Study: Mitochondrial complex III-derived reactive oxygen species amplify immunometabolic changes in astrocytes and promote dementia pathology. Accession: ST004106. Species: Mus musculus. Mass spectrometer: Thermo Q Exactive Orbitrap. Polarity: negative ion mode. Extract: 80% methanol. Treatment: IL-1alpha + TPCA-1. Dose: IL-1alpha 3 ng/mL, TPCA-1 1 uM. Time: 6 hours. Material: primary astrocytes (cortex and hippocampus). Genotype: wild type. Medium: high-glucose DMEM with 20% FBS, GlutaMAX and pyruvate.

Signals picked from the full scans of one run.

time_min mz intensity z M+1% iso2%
11.98 197.970 4.1e5 - - -
12.00 233.078 8.7e5 1 9 -
12.00 343.020 6.6e5 1 7 -
12.00 130.087 5.4e5 - - -
12.00 361.007 4.2e5 - - -
12.02 248.983 1.3e6 - - -
12.02 290.099 6.1e5 - - -
12.02 212.962 4.4e5 - - -
12.04 174.041 3.1e7 1 7 1
12.04 78.959 1.0e6 - - -
12.04 130.051 8.0e5 - - -
12.06 468.129 2.0e6 1 18 4
12.06 221.060 7.7e5 1 9 5
12.10 210.028 1.0e7 1 5 1
12.10 426.022 3.7e6 1 13 2
12.10 131.035 1.3e6 1 6 -
12.10 192.018 1.1e6 1 4 -
12.10 421.064 9.4e5 1 8 -
12.14 96.970 3.7e6 - - -
12.14 98.967 5.7e5 - - -
12.16 613.139 2.6e6 1 24 6
12.20 628.055 5.3e5 1 20 -
12.20 246.968 4.6e5 - - -
12.22 606.074 2.7e7 1 20 5
12.22 338.988 1.1e6 1 6 -
12.22 360.016 5.7e5 - - -
12.22 115.040 5.6e5 1 8 -
12.22 247.039 4.8e5 1 11 -
12.24 302.533 1.9e6 2 18 -
12.24 333.059 6.3e5 1 13 -
12.27 266.967 4.1e6 - - -
12.27 168.991 3.5e6 1 3 -
12.27 78.959 2.3e6 - - -
12.29 159.030 5.0e6 1 6 -
12.29 402.994 1.8e6 - - -
12.29 229.011 7.3e5 - - -
12.29 326.988 4.7e5 - - -
12.29 260.023 4.1e5 - - -
12.31 119.035 2.5e6 - - -
12.31 237.989 5.0e5 - - -
12.32 117.019 9.6e6 1 4 1
12.32 147.030 3.8e6 1 6 -
12.32 96.966 1.7e6 - - -
12.32 96.963 5.1e5 - - -
12.34 194.956 4.0e6 - - -
12.34 96.973 2.3e6 - - -
12.34 134.943 2.1e6 - - -
12.34 191.020 1.5e6 1 8 -
12.34 195.019 1.0e6 - - -
12.34 129.019 8.2e5 - - -
12.34 96.995 7.2e5 - - -
12.34 392.905 5.0e5 - - -
12.36 176.936 2.6e8 - - -
12.36 292.923 1.4e8 1 1 3
12.36 390.900 1.4e7 - - -
12.36 178.940 3.5e6 - - -
12.36 488.877 2.9e6 - - -
12.36 586.853 1.4e6 - - -
12.36 412.869 9.0e5 - - -
12.36 782.807 4.5e5 - - -
12.38 194.946 6.5e8 1 0 2
12.38 96.969 3.6e8 1 0 1
12.38 78.959 2.5e7 1 0 -
12.38 314.905 1.7e6 - - -
12.38 156.990 8.4e5 - - -
12.38 445.052 4.2e5 - - -
12.40 132.946 5.9e6 - - -
12.40 176.929 1.8e6 - - -
12.40 684.830 8.7e5 - - -
12.42 158.925 3.4e6 - - -
12.42 112.040 3.0e6 1 7 -
12.42 190.018 2.4e6 - - -
12.42 176.944 1.5e6 - - -
12.42 287.995 1.4e6 1 12 -
12.42 292.940 9.4e5 - - -
12.42 177.940 6.9e5 - - -
12.44 216.928 1.1e6 - - -
12.44 88.004 7.1e5 - - -
12.44 292.937 5.9e5 - - -
12.46 96.966 2.9e6 - - -
12.46 96.995 5.4e5 - - -
12.46 194.926 4.8e5 - - -
12.46 96.962 4.3e5 - - -
12.46 273.001 4.3e5 - - -
12.48 78.959 2.3e7 - - -
12.48 175.025 2.8e6 1 8 -
12.48 152.996 1.2e6 - - -
12.48 87.009 8.4e5 - - -
12.48 221.066 8.1e5 - - -
12.48 113.024 5.9e5 - - -
12.50 132.946 4.4e6 - - -
12.52 96.969 2.7e8 - - -
12.52 398.886 7.6e5 - - -
12.55 414.845 5.6e6 - - -
12.55 334.879 1.1e6 - - -
12.55 176.945 8.3e5 - - -
12.55 254.913 7.4e5 - - -
12.57 174.947 2.8e6 - - -
12.59 128.035 5.3e6 - - -
12.59 96.973 1.3e6 - - -
12.59 96.974 7.0e5 - - -
12.61 124.040 1.1e6 - - -
12.61 101.024 1.0e6 - - -
12.63 89.024 1.9e6 - - -
12.63 112.999 8.5e5 - - -
12.65 163.025 1.1e6 - - -
12.67 512.822 4.5e6 - - -
12.67 259.022 1.3e6 1 8 -
12.67 356.999 6.8e5 - - -
12.67 122.025 6.3e5 - - -
12.69 178.972 6.5e5 - - -
12.71 610.799 7.5e5 1 10 -
12.73 289.115 7.0e5 1 11 -
12.75 119.035 2.5e6 - - -
12.79 145.014 1.1e7 1 6 1
12.79 101.024 3.1e6 1 6 1
12.79 163.025 3.0e6 1 6 -
12.81 196.894 2.4e6 - - -
12.85 119.035 2.4e6 - - -
12.85 124.040 1.1e6 - - -
12.89 115.004 2.6e6 - - -
12.91 133.014 5.7e7 - - -
12.91 289.033 4.4e5 1 9 -
12.96 96.969 4.0e7 - - -
12.98 412.882 1.4e6 - - -
12.98 155.002 1.1e6 - - -
12.98 133.009 6.1e5 - - -
13.00 238.977 1.8e6 1 5 -
13.02 184.001 7.2e5 1 4 -
13.02 130.087 4.4e5 - - -
13.02 237.980 4.3e5 - - -
13.04 275.021 1.6e6 1 9 2
13.04 230.991 8.2e5 1 6 -
13.04 71.014 4.9e5 - - -
13.04 274.025 4.1e5 - - -
13.06 133.014 1.2e8 1 5 1
13.06 124.040 1.1e6 - - -
13.08 101.024 8.2e5 - - -
13.10 115.004 7.9e6 1 5 1
13.10 78.959 1.8e6 - - -
13.10 133.010 8.5e5 - - -
13.10 133.009 7.3e5 - - -
13.10 168.991 6.1e5 1 6 -
13.16 134.017 4.4e6 - - -
13.16 155.002 1.1e6 - - -
13.18 723.911 7.9e5 1 28 18
13.20 293.486 5.2e6 2 29 -
13.20 201.025 2.0e6 - - -
13.20 312.463 1.5e6 2 29 -
13.22 505.988 1.6e7 1 11 3
13.22 263.475 1.4e7 2 23 -
13.22 587.978 5.3e6 1 27 17
13.22 426.022 2.1e6 - - -
13.22 264.473 1.8e6 1 4 -
13.22 625.933 1.1e6 1 26 15
13.22 281.463 7.3e5 2 23 -
13.22 294.484 6.9e5 2 19 -
13.22 516.972 5.3e5 2 41 -
13.22 603.965 5.2e5 1 15 -
13.22 311.469 4.2e5 2 23 -
13.26 155.002 1.1e6 - - -
13.26 134.047 8.5e5 - - -
13.28 565.047 2.3e7 1 18 5
13.30 101.024 6.0e5 - - -
13.30 122.025 5.2e5 - - -
13.32 259.022 1.7e6 1 7 2
13.34 161.009 7.9e5 - - -
13.34 356.999 7.8e5 1 10 -
13.39 96.969 1.5e7 - - -
13.41 88.004 6.0e5 - - -
13.43 402.994 2.8e6 1 11 3
13.47 161.009 1.6e6 1 6 -
13.51 412.882 5.9e5 - - -
13.53 254.913 1.5e6 - - -
13.53 334.879 1.0e6 1 5 -
13.58 314.905 8.4e5 - - -
13.60 175.036 1.3e6 1 6 -
13.60 152.986 6.9e5 1 4 4
13.60 132.030 5.5e5 - - -
13.70 262.963 5.3e5 - - -
13.72 119.035 2.6e6 - - -
13.72 246.062 9.8e5 1 12 -
13.74 155.002 1.2e6 - - -
13.77 124.040 1.1e6 - - -
13.79 611.144 4.0e6 1 25 9
13.79 305.068 3.0e6 2 24 -
13.79 709.121 4.5e5 1 26 -
13.85 184.985 2.1e7 1 4 1
13.87 370.978 5.7e6 1 7 3
13.87 282.962 3.0e6 1 4 2
13.87 284.911 4.7e5 - - -
13.89 324.918 5.2e5 1 6 8
13.89 226.942 4.3e5 - - -
13.91 78.959 7.2e5 - - -
14.00 141.017 1.6e6 - - -
14.00 259.013 6.0e5 1 8 -
14.13 194.906 4.8e5 - - -
14.17 353.004 8.5e5 1 8 3
14.17 216.928 7.2e5 - - -
14.19 78.959 8.9e5 - - -
14.19 289.068 4.1e5 1 11 -
14.22 96.969 7.6e6 - - -
14.24 168.981 1.4e6 1 3 5
14.28 264.951 4.2e5 - - -
14.30 88.988 4.4e5 - - -
14.33 244.952 7.6e5 - - -
14.35 166.975 8.2e6 1 3 -
14.35 334.957 2.4e6 1 7 3
14.35 282.953 6.5e5 1 3 5
14.37 78.959 1.6e6 - - -
14.41 264.942 1.5e7 1 3 4
14.41 176.926 2.1e6 - - -
14.41 266.900 5.5e5 - - -
14.43 482.961 3.0e6 1 10 4
14.43 281.972 1.3e6 2 24 -
14.43 402.994 5.4e5 1 11 -
14.45 251.961 2.2e6 2 21 -
14.45 564.951 9.9e5 1 25 17
14.49 194.927 3.6e7 1 0 9
14.49 119.035 2.6e6 - - -
14.49 155.002 1.2e6 - - -
14.49 195.927 5.8e5 - - -
14.52 96.960 1.3e7 1 0 9
14.52 216.909 1.5e6 - - -
14.58 174.937 1.1e6 - - -
14.58 131.082 4.8e5 - - -
14.62 194.936 1.5e6 - - -
14.69 281.480 1.6e6 2 23 -
14.69 481.977 1.3e6 1 11 3
14.73 87.009 5.9e5 - - -
14.75 96.969 5.3e6 - - -
14.79 129.019 1.2e6 - - -
14.79 294.993 6.2e5 1 7 4
14.79 191.012 4.3e5 1 7 -
14.81 338.988 5.5e5 - - -
14.83 191.020 5.8e7 1 7 1
14.83 111.009 1.8e6 1 7 -
14.83 273.010 8.3e5 1 17 14
14.83 87.009 6.1e5 - - -
14.88 112.999 6.8e5 - - -
14.92 173.009 4.6e6 1 7 1
14.92 129.019 2.0e6 1 6 -
14.94 141.017 1.8e6 - - -
15.03 124.040 1.2e6 - - -
15.05 159.114 4.9e5 1 8 -
15.07 216.928 6.2e5 - - -
15.16 194.946 1.8e6 - - -
15.16 176.936 7.2e5 - - -
15.20 422.087 4.3e5 1 16 -
15.22 141.017 1.7e6 - - -
15.22 174.947 9.5e5 - - -
15.35 464.097 3.0e6 1 18 3
15.35 306.076 7.9e5 1 11 5
15.35 216.981 4.6e5 - - -
15.40 521.983 9.1e5 1 12 4
15.42 141.017 1.7e6 - - -
15.42 254.913 6.2e5 - - -
15.42 301.483 6.2e5 2 24 -
15.44 271.473 9.7e5 2 22 -
15.61 141.017 1.7e6 - - -
15.65 145.098 8.6e6 - - -
15.76 145.098 1.1e7 1 0 -
15.76 146.101 7.7e5 1 2 -
15.78 579.026 2.0e6 1 18 6
15.78 122.025 5.1e5 - - -
15.78 265.057 4.4e5 - - -
15.88 248.023 5.3e5 1 12 5
15.97 141.017 1.8e6 - - -
15.97 101.024 5.9e5 - - -
16.01 233.030 1.6e6 1 9 2
16.01 145.014 7.1e5 1 6 -
16.12 171.030 5.3e5 1 8 -
16.26 173.104 9.5e6 1 7 -
16.26 141.017 1.8e6 - - -
16.26 131.082 7.7e5 1 6 -
16.26 255.107 5.3e5 - - -
16.28 271.081 6.2e5 1 7 -
16.28 293.063 4.4e5 1 6 -
16.33 155.002 1.1e6 - - -
16.35 172.958 4.7e5 - - -
16.50 141.017 1.9e6 - - -
16.52 155.002 1.1e6 - - -
16.58 96.970 3.1e6 - - -
16.86 320.062 9.1e6 1 12 2
16.86 302.051 2.8e6 1 13 2
16.89 155.002 1.1e6 - - -
16.89 127.015 4.3e5 - - -
16.97 122.025 4.9e5 - - -
16.99 116.928 2.2e6 - - -
17.04 196.895 4.9e5 - - -
17.10 96.969 2.7e6 - - -
17.19 194.906 3.4e6 - - -
17.19 195.906 5.6e5 1 8 -
17.19 272.883 5.1e5 - - -
17.46 155.002 1.1e6 - - -
17.46 221.024 8.7e5 - - -
17.53 141.017 2.3e6 - - -
17.55 179.014 8.4e5 1 5 -
